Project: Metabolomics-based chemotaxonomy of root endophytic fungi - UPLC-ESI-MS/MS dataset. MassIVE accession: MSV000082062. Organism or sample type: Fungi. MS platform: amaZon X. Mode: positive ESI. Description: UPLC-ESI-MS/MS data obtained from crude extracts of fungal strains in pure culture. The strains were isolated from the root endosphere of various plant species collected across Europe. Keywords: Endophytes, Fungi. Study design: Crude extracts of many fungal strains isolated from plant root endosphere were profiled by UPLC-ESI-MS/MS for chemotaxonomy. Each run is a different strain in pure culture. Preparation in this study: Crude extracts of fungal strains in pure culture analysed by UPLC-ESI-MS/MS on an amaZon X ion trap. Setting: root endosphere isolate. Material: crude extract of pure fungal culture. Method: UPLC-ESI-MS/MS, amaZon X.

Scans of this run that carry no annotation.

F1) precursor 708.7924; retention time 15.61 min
Vs [>70%] | 663.394
S [30-70%] | 664.361
M [10-30%] | 607.325; 608.313
W [<10%] | 665.405; 706.389

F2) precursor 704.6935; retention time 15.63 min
Vs [>70%] | 350.183; 577.281
S [30-70%] | 578.279
M [10-30%] | 232.106; 351.141; 477.238
W [<10%] | 210.142; 250.121; 352.105; 368.215; 369.231; 478.247; 563.485; 579.314

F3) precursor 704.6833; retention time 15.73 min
Vs [>70%] | 350.181; 577.250
S [30-70%] | 578.263
M [10-30%] | 232.171; 351.191; 368.190; 477.255; 478.271
W [<10%] | 233.116; 250.104; 352.225; 369.118; 479.296; 563.542; 579.313; 686.485; 702.412

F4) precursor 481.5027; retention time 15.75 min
Vs [>70%] | 355.206
M [10-30%] | 325.237; 356.181
W [<10%] | 326.269; 357.151; 453.272

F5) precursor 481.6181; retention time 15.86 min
Vs [>70%] | 355.186
M [10-30%] | 325.189; 356.216
W [<10%] | 240.173; 283.233; 326.230; 357.221; 453.305; 463.255; 465.285

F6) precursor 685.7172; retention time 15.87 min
Vs [>70%] | 640.325
S [30-70%] | 641.316; 668.353
M [10-30%] | 669.297
W [<10%] | 196.142; 210.176; 211.116; 214.107; 253.116; 427.274; 429.027; 445.075; 527.197; 541.654; 557.384; 613.353; 642.394; 665.149; 667.398; 683.304

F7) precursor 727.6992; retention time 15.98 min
Vs [>70%] | 682.335
S [30-70%] | 413.359; 529.362; 547.324; 681.429; 683.282
M [10-30%] | 210.163; 530.329; 548.336
W [<10%] | 211.133; 228.193; 267.322; 414.333; 449.244; 455.265; 531.350; 543.271; 545.408; 546.320; 555.298; 561.315; 663.431; 709.349; 721.400; 725.507

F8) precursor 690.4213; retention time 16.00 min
Vs [>70%] | 350.159; 563.262
S [30-70%] | 336.167; 564.262; 577.270
M [10-30%] | 337.128; 351.199; 463.217; 477.243; 578.272
W [<10%] | 218.033; 232.194; 233.165; 250.080; 352.193; 354.141; 368.194; 377.265; 378.324; 395.255; 464.257; 465.343; 478.291; 491.300; 565.289; 579.188; 646.289; 670.524; 683.522; 685.446; 686.439; 688.397

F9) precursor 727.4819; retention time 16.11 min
Vs [>70%] | 682.344
S [30-70%] | 683.357
M [10-30%] | 210.172; 413.342; 529.361; 530.346; 547.392; 681.427
W [<10%] | 228.142; 414.289; 455.364; 531.297; 545.345; 548.375; 549.274; 555.355; 556.259; 654.381; 681.124; 709.452; 725.439

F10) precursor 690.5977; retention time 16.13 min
Vs [>70%] | 563.278
S [30-70%] | 350.175; 564.268; 577.301
M [10-30%] | 336.164; 351.178; 463.260; 477.250; 578.292
W [<10%] | 218.140; 232.137; 250.067; 337.156; 352.257; 354.251; 368.227; 369.192; 405.113; 464.257; 465.316; 478.237; 491.209; 517.390; 565.230; 579.320; 591.236; 670.363; 672.343; 673.251

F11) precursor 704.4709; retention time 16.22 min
Vs [>70%] | 577.280
S [30-70%] | 350.200; 578.285
M [10-30%] | 351.215; 477.258
W [<10%] | 210.142; 232.138; 233.122; 250.047; 352.165; 368.228; 478.265; 495.230; 579.250

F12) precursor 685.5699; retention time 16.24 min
Vs [>70%] | 640.325
S [30-70%] | 668.352
M [10-30%] | 641.275; 669.342; 683.431
W [<10%] | 196.082; 210.153; 211.167; 228.138; 427.291; 527.355; 556.281; 639.666; 642.267; 667.258; 682.432; 682.707; 683.070

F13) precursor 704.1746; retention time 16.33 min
Vs [>70%] | 419.162; 569.330; 577.280
S [30-70%] | 350.167; 570.352
M [10-30%] | 232.089; 263.106; 351.219; 420.174; 477.262; 478.277; 571.341; 578.254
W [<10%] | 233.166; 249.999; 258.922; 264.049; 285.102; 287.085; 300.991; 368.218; 369.260; 435.199; 479.210; 495.272; 531.428; 579.316; 588.335; 640.337; 683.452; 684.368; 685.299; 699.741; 701.772

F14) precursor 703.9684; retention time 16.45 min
Vs [>70%] | 577.252
S [30-70%] | 350.159; 569.345; 578.284
M [10-30%] | 232.118; 351.206; 419.149; 477.252
W [<10%] | 250.223; 263.112; 354.283; 368.207; 420.112; 478.259; 495.414; 570.259; 570.434; 579.296; 591.313; 684.296; 686.325; 699.725

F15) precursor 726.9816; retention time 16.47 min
Vs [>70%] | 681.450
S [30-70%] | 682.347
M [10-30%] | 683.327
W [<10%] | 210.169; 228.205; 413.272; 543.362; 545.321; 547.362; 561.319; 562.261; 663.443

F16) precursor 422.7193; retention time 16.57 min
Vs [>70%] | 336.269
S [30-70%] | 337.281
M [10-30%] | 134.104; 148.108; 322.227
W [<10%] | 135.132; 162.168; 195.062; 296.211; 323.222; 338.323; 350.289; 351.316; 364.362

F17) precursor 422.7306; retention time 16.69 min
Vs [>70%] | 336.246
S [30-70%] | 337.244
M [10-30%] | 134.125; 148.133; 350.313; 351.304
W [<10%] | 195.119; 296.186; 322.252; 323.289; 338.233; 352.292; 364.307

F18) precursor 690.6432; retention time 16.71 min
Vs [>70%] | 350.172; 563.243
S [30-70%] | 336.143; 564.293; 577.283
M [10-30%] | 232.105; 351.202; 368.190; 463.275; 477.234; 578.246
W [<10%] | 218.080; 233.127; 310.147; 337.199; 352.306; 354.187; 355.107; 369.192; 434.492; 464.339; 465.210; 478.290; 491.157; 565.308; 576.266; 579.214; 641.272; 670.764; 672.333; 673.410; 687.404; 688.437

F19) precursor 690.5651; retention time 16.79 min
Vs [>70%] | 350.194; 563.258
S [30-70%] | 336.172; 564.263; 577.273
M [10-30%] | 232.130; 351.193; 368.163; 463.252; 477.227; 578.261
W [<10%] | 218.078; 337.198; 354.191; 369.226; 464.243; 478.225; 481.269; 491.250; 565.345; 576.270; 579.232; 588.412; 646.369; 661.428; 670.455; 671.210; 672.191; 673.368; 686.813; 687.747; 688.395

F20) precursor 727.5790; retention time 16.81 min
Vs [>70%] | 682.348
S [30-70%] | 683.301
M [10-30%] | 210.154
W [<10%] | 228.168; 447.259; 455.260; 473.173; 555.300; 681.409; 725.482

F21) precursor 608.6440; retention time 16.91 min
Vs [>70%] | 355.007; 563.464; 591.659; 592.477
S [30-70%] | 209.147; 319.241; 355.329; 399.005; 400.868; 434.147; 447.397; 458.334; 463.428; 473.148; 529.314; 547.334; 561.477; 589.402; 590.297; 606.339
M [10-30%] | 300.209; 326.928; 327.275; 357.177; 381.335; 397.334; 410.147; 411.084; 415.084; 454.146; 512.553; 537.210; 549.332; 552.459; 563.247; 606.462

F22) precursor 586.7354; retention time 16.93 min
Vs [>70%] | 530.353
S [30-70%] | 474.295; 531.341
M [10-30%] | 475.316
W [<10%] | 476.317; 532.279

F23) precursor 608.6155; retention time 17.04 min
Vs [>70%] | 355.037; 606.454
S [30-70%] | 354.419; 551.308
M [10-30%] | 269.012; 552.255; 563.281; 589.200; 590.494
W [<10%] | 265.242; 300.362; 311.204; 338.211; 340.131; 375.117; 421.346; 441.183; 451.116; 472.470; 493.179; 511.389; 524.591; 538.779; 561.113; 561.367; 564.188; 566.365; 571.335; 588.395; 590.209; 591.148; 591.435; 592.150; 603.463; 604.322; 605.335

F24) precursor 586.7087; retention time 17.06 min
Vs [>70%] | 530.319
S [30-70%] | 474.299; 531.327
M [10-30%] | 475.316
W [<10%] | 281.210; 371.221; 372.147; 476.325; 532.273; 569.333

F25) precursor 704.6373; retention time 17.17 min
Vs [>70%] | 350.185; 577.264
S [30-70%] | 578.237
M [10-30%] | 232.149; 351.230; 368.160; 477.276
W [<10%] | 210.140; 250.116; 369.196; 478.283; 479.185; 495.293; 579.270; 646.263

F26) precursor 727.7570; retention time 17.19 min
Vs [>70%] | 682.350
S [30-70%] | 683.341
M [10-30%] | 210.141
W [<10%] | 228.172; 447.235; 555.292; 681.495; 684.308; 725.403

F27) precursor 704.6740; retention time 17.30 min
Vs [>70%] | 577.313
S [30-70%] | 350.186; 578.260
M [10-30%] | 232.142; 351.139; 477.245
W [<10%] | 250.102; 368.194; 369.215; 478.291; 579.251; 637.414; 646.289; 699.866

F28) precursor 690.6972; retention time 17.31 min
Vs [>70%] | 563.258
S [30-70%] | 336.170; 350.158; 577.270
M [10-30%] | 351.176; 368.182; 463.251; 564.278; 578.243
W [<10%] | 218.093; 232.099; 337.162; 354.166; 364.198; 369.160; 391.339; 462.227; 464.238; 465.174; 477.245; 478.292; 491.215; 549.255; 565.312; 576.271; 579.320; 646.364; 670.494; 671.337; 687.522; 688.413

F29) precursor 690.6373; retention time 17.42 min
Vs [>70%] | 563.246
S [30-70%] | 336.181; 350.189; 564.252; 577.271
M [10-30%] | 232.111; 351.169; 463.229; 477.306; 578.294
W [<10%] | 218.047; 250.028; 313.289; 337.148; 352.172; 354.154; 363.246; 368.204; 369.217; 392.273; 394.318; 409.306; 410.087; 464.214; 465.221; 476.823; 491.228; 565.311; 576.283; 579.336; 620.410; 645.302; 646.446; 670.401; 671.449; 688.447

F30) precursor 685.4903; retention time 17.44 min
Vs [>70%] | 640.299
S [30-70%] | 641.329; 666.669; 667.628; 668.328
M [10-30%] | 429.017; 669.349; 683.371
W [<10%] | 196.120; 210.145; 211.169; 214.200; 324.795; 355.050; 359.830; 399.208; 405.347; 406.309; 427.304; 429.985; 431.031; 452.765; 455.326; 456.284; 472.753; 555.356; 612.350; 639.221; 639.510; 648.573; 649.583; 655.348; 679.495; 680.491; 681.705
